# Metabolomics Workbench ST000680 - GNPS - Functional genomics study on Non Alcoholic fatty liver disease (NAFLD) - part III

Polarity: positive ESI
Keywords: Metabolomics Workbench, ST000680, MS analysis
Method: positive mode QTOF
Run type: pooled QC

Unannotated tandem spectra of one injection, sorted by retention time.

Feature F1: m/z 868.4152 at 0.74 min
- 453.1674: 999
- 454.1720: 979

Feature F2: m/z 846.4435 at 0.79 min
- 119.0856: 88
- 135.0798: 25
- 281.1383: 63
- 415.2126: 999
- 432.2395: 325
- 846.4451: 189

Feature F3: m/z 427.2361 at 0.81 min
- 59.0623: 168
- 133.0698: 11
- 230.2488: 5
- 410.3301: 14
- 427.2366: 999

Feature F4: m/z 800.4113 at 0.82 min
- 119.0849: 82
- 135.0785: 26
- 281.1380: 49
- 313.1224: 79
- 369.1836: 491
- 386.2096: 249
- 397.2057: 32
- 415.2109: 999
- 432.2381: 272
- 454.1801: 21

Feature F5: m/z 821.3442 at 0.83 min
- 407.1436: 118
- 407.1790: 83
- 437.1932: 117
- 453.1685: 999
- 821.3495: 295

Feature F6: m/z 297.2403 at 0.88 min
- 121.0287: 32
- 121.1045: 31
- 122.0310: 24
- 123.1141: 23
- 133.0665: 34
- 135.0798: 25
- 149.0237: 994
- 150.0260: 999
- 183.1380: 55
- 205.0849: 106
- 206.0892: 237
- 237.1276: 38
- 261.2184: 40
- 262.1948: 31
- 279.2321: 233
- 280.1633: 419
- 297.2422: 298

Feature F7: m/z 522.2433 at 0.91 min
- 105.0710: 29
- 119.0482: 25
- 260.9913: 44
- 265.1078: 28
- 337.0256: 96
- 385.1642: 60
- 393.0866: 344
- 449.1475: 999
- 466.1783: 31
- 505.2209: 214
- 522.2454: 374

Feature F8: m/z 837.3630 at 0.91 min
- 423.1579: 685
- 437.1960: 46
- 438.1945: 47
- 439.2018: 36
- 453.1674: 999
- 495.2127: 25
- 837.3740: 360

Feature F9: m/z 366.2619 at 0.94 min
- 88.1124: 999
- 91.0559: 28
- 238.2528: 76
- 279.0938: 30
- 330.3141: 281
- 331.2646: 56
- 348.2894: 99
- 349.2740: 148

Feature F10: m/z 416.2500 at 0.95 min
- 119.0851: 260
- 120.0884: 112
- 133.0641: 37
- 135.0797: 29
- 227.0454: 47
- 235.1473: 21
- 281.1370: 22
- 282.1418: 33
- 283.1099: 26
- 287.0677: 144
- 343.1307: 871
- 399.1945: 999

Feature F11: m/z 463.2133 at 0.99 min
- 59.0618: 142
- 147.0683: 13
- 365.1327: 13
- 381.0881: 10
- 381.1083: 40
- 385.1893: 16
- 386.1858: 21
- 399.2940: 16
- 402.8896: 5
- 403.1432: 11
- 422.1547: 11
- 422.1839: 98
- 446.1120: 17
- 463.2138: 999

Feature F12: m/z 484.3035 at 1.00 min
- 71.0864: 20
- 86.0781: 17
- 88.1137: 369
- 89.0611: 89
- 117.0913: 20
- 133.0841: 112
- 157.1581: 54
- 177.1127: 36
- 201.1858: 41
- 221.1379: 49
- 245.2102: 54
- 245.2229: 26
- 265.1511: 35
- 273.2480: 25
- 283.1765: 20
- 327.2021: 279
- 333.2751: 17
- 391.3062: 75
- 410.0386: 31
- 410.0633: 18
- 467.1505: 20
- 467.3595: 704
- 484.3030: 999

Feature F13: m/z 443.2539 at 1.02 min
- 59.0633: 218
- 88.1136: 12
- 119.0846: 138
- 120.0888: 13
- 123.1211: 18
- 133.0639: 28
- 135.0798: 24
- 147.1164: 10
- 301.1317: 7
- 301.1598: 28
- 309.1257: 14
- 339.0039: 45
- 383.2237: 16
- 383.3204: 32
- 397.2153: 65
- 398.2033: 25
- 401.2763: 25
- 426.2322: 34
- 426.3357: 68
- 443.2555: 999

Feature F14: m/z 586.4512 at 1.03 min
- 71.0869: 9
- 88.1124: 9
- 89.0609: 19
- 119.0844: 12
- 157.1560: 12
- 173.1137: 7
- 177.1091: 16
- 201.1849: 39
- 245.2123: 13
- 265.1605: 11
- 274.2747: 345
- 289.2361: 10
- 435.3393: 31
- 470.1138: 16
- 526.1761: 8
- 526.1909: 13
- 568.4401: 10
- 569.2244: 14
- 569.2645: 22
- 569.2970: 40
- 569.4316: 109
- 586.4514: 999

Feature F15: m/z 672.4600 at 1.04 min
- 274.2729: 999
- 275.2815: 25
- 531.3597: 22
- 543.1871: 45
- 599.2589: 22
- 655.3146: 315
- 655.4619: 20

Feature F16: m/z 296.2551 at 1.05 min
- 121.0271: 31
- 149.0231: 999
- 205.0847: 164
- 279.1580: 214
- 296.2565: 302

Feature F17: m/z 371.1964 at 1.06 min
- 59.0628: 719
- 129.0500: 35
- 133.0667: 15
- 157.1028: 27
- 175.0081: 17
- 175.0192: 31
- 203.1387: 15
- 231.0764: 29
- 268.2617: 167
- 275.2795: 27
- 313.3193: 19
- 315.1408: 110
- 371.1992: 999

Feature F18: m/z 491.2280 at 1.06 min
- 59.0620: 115
- 119.0862: 35
- 163.1050: 31
- 301.1394: 42
- 431.2390: 149
- 456.2621: 34
- 473.3812: 69
- 482.8387: 53
- 491.2337: 999

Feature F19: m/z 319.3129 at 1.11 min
- 88.0794: 52
- 89.0777: 36
- 102.0911: 32
- 214.9667: 44
- 256.2643: 193
- 257.2667: 999
- 275.2828: 40
- 284.2697: 41
- 301.2742: 42
- 301.2958: 129

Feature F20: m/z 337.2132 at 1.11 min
- 59.0628: 899
- 133.0659: 100
- 157.1000: 22
- 159.1170: 37
- 187.1070: 48
- 277.2205: 20
- 279.0957: 63
- 301.1524: 20
- 337.2111: 999

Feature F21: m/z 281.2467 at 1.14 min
- 57.0756: 33
- 58.0740: 25
- 95.0895: 20
- 121.0291: 37
- 122.0342: 39
- 123.0355: 65
- 149.0232: 552
- 150.0269: 802
- 151.0276: 999
- 205.0886: 55
- 206.0903: 105
- 207.0915: 162
- 225.1015: 61
- 245.2272: 28
- 263.2334: 26
- 281.2456: 141

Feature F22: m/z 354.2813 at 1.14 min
- 88.1130: 999
- 197.1271: 68
- 253.1464: 72
- 271.1651: 20
- 271.9420: 110
- 301.2100: 32
- 319.1759: 65
- 319.2557: 33
- 336.2828: 89
- 337.1640: 89
- 337.2016: 100
- 337.2390: 34
- 337.2794: 145
- 337.2896: 140

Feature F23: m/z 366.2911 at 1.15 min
- 88.1133: 918
- 91.0545: 28
- 238.2546: 61
- 279.0952: 27
- 330.3157: 110
- 331.2641: 84
- 348.2904: 109
- 349.2809: 41
- 366.2859: 999

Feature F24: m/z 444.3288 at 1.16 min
- 89.0608: 35
- 121.0641: 33
- 133.0864: 58
- 165.0906: 64
- 177.1124: 14
- 199.0717: 22
- 209.1161: 27
- 233.1949: 34
- 277.2100: 53
- 299.1633: 15
- 315.1795: 381
- 321.2442: 18
- 399.2541: 117
- 427.3058: 644
- 444.3288: 999

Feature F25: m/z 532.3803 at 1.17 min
- 89.0618: 15
- 121.0642: 11
- 133.0866: 38
- 165.0877: 21
- 177.1117: 17
- 209.1178: 13
- 233.1889: 30
- 277.2151: 53
- 279.1221: 8
- 315.1796: 12
- 321.2439: 17
- 381.1821: 9
- 403.2306: 107
- 473.1930: 9
- 515.2558: 11
- 515.3588: 362
- 532.3854: 999

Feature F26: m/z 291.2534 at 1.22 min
- 57.0732: 39
- 71.0890: 37
- 85.0996: 20
- 89.0607: 161
- 98.0719: 12
- 99.0488: 28
- 122.0801: 14
- 123.1162: 35
- 133.0623: 157
- 133.0845: 100
- 141.0983: 33
- 147.1200: 11
- 151.0954: 340
- 155.0842: 20
- 159.1247: 36
- 161.0668: 12
- 169.0788: 16
- 179.0656: 15
- 184.1151: 13
- 189.0651: 17
- 189.1252: 17
- 195.1095: 18
- 214.0361: 18
- 231.0661: 14
- 231.0833: 14
- 238.0154: 69
- 241.1546: 26
- 245.2177: 15
- 249.9916: 20
- 256.1669: 75
- 256.1853: 39
- 272.9258: 16
- 273.2202: 57
- 273.2338: 21
- 274.1876: 238
- 291.2496: 999

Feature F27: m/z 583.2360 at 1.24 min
- 59.0625: 76
- 73.0668: 6
- 119.0857: 9
- 198.1037: 6
- 219.1689: 7
- 301.1386: 12
- 305.1245: 31
- 305.1805: 12
- 313.3109: 40
- 317.1173: 8
- 394.3002: 13
- 419.1745: 29
- 434.8593: 9
- 456.9515: 19
- 473.1497: 55
- 478.8974: 15
- 496.2733: 10
- 501.3880: 15
- 503.3293: 123
- 503.3456: 44
- 521.2191: 15
- 523.0865: 36
- 523.1979: 10
- 523.2350: 5
- 523.2818: 36
- 524.2331: 5
- 564.9316: 11
- 566.3716: 11
- 566.4271: 16
- 583.2374: 999

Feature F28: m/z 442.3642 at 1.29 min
- 59.0620: 177
- 88.1119: 74
- 102.1240: 6
- 119.0891: 26
- 133.0646: 35
- 135.0829: 33
- 159.1132: 15
- 207.1187: 17
- 249.1075: 19
- 263.1226: 20
- 382.2636: 24
- 397.1915: 126
- 397.2161: 119
- 407.2651: 33
- 425.2424: 21
- 442.3626: 999

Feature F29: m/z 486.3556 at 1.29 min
- 59.0585: 5
- 59.0658: 13
- 88.1135: 215
- 207.1218: 19
- 335.1892: 18
- 366.2218: 25
- 375.2886: 32
- 399.2529: 72
- 469.2440: 21
- 469.3488: 7
- 486.3566: 999

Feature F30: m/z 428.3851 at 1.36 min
- 59.0633: 195
- 74.0987: 7
- 88.1139: 22
- 102.1292: 12
- 119.0844: 6
- 133.0631: 10
- 267.1688: 27
- 271.1533: 10
- 285.1315: 7
- 411.2025: 34
- 411.2418: 21
- 428.3885: 999

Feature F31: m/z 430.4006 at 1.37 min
- 59.0622: 204
- 59.0830: 7
- 60.0590: 7
- 60.0661: 10
- 88.1135: 25
- 102.1320: 47
- 115.0888: 18
- 119.0819: 21
- 133.0635: 30
- 133.0697: 10
- 384.3302: 25
- 389.3269: 25
- 394.1163: 17
- 412.3258: 48
- 413.2327: 78
- 413.3013: 9
- 413.3228: 17
- 430.3970: 999

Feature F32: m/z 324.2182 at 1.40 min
- 57.0397: 15
- 88.1104: 9
- 95.0864: 24
- 101.0630: 39
- 125.0941: 22
- 131.0782: 11
- 135.1115: 11
- 137.0956: 11
- 149.0225: 442
- 165.1639: 38
- 205.0802: 137
- 205.0911: 77
- 241.1698: 15
- 271.2115: 48
- 279.1529: 190
- 279.1670: 135
- 282.1888: 33
- 289.1785: 66
- 306.2804: 68
- 307.1839: 171
- 307.2198: 34
- 307.2499: 60
- 307.2714: 120
- 324.2138: 999

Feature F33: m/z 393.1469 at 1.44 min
- 59.0657: 30
- 115.0834: 28
- 149.0267: 95
- 150.0323: 64
- 333.1908: 21
- 393.1461: 999

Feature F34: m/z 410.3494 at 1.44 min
- 89.0611: 96
- 132.1367: 24
- 133.0850: 185
- 177.1108: 37
- 199.2077: 19
- 229.2149: 37
- 239.1488: 571
- 243.2413: 43
- 267.1665: 34
- 268.1636: 62
- 350.1609: 92
- 350.1788: 23
- 350.1976: 32
- 375.2614: 27
- 393.3208: 816
- 410.3442: 999

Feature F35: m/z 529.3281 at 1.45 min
- 59.0670: 89
- 89.0610: 33
- 119.0864: 5
- 122.0687: 25
- 133.0677: 12
- 220.1865: 7
- 291.2224: 17
- 301.1459: 26
- 340.3004: 46
- 409.1638: 80
- 409.1758: 10
- 409.2001: 10
- 425.1971: 41
- 512.2950: 46
- 529.3273: 999

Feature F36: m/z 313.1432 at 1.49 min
- 91.0543: 793
- 109.1009: 27
- 115.0564: 23
- 117.0680: 26
- 121.0288: 41
- 141.1199: 21
- 142.1584: 42
- 149.0228: 999
- 159.1192: 27
- 167.1041: 51
- 169.1006: 28
- 172.1660: 31
- 205.0897: 326
- 211.1512: 38
- 239.0560: 34
- 239.0747: 105
- 253.1928: 83
- 263.2361: 42
- 268.2619: 348
- 269.0293: 21
- 295.2767: 22
- 295.2900: 37
- 296.1614: 38
- 313.1411: 555

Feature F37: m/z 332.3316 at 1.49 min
- 58.0676: 14
- 91.0553: 107
- 115.0532: 23
- 117.0695: 264
- 193.0995: 6
- 195.1141: 14
- 240.2669: 138
- 315.1732: 295
- 332.3314: 999

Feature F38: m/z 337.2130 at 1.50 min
- 59.0625: 999
- 279.0894: 52
- 337.2128: 732

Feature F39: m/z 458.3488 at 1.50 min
- 89.0608: 25
- 121.0643: 44
- 133.0850: 61
- 147.0815: 16
- 165.0898: 59
- 209.1178: 33
- 247.2076: 31
- 291.2319: 66
- 315.1804: 347
- 335.2539: 17
- 441.2426: 19
- 441.3195: 695
- 458.3451: 999

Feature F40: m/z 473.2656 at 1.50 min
- 59.0625: 132
- 413.1477: 14
- 413.2599: 8
- 473.2631: 999
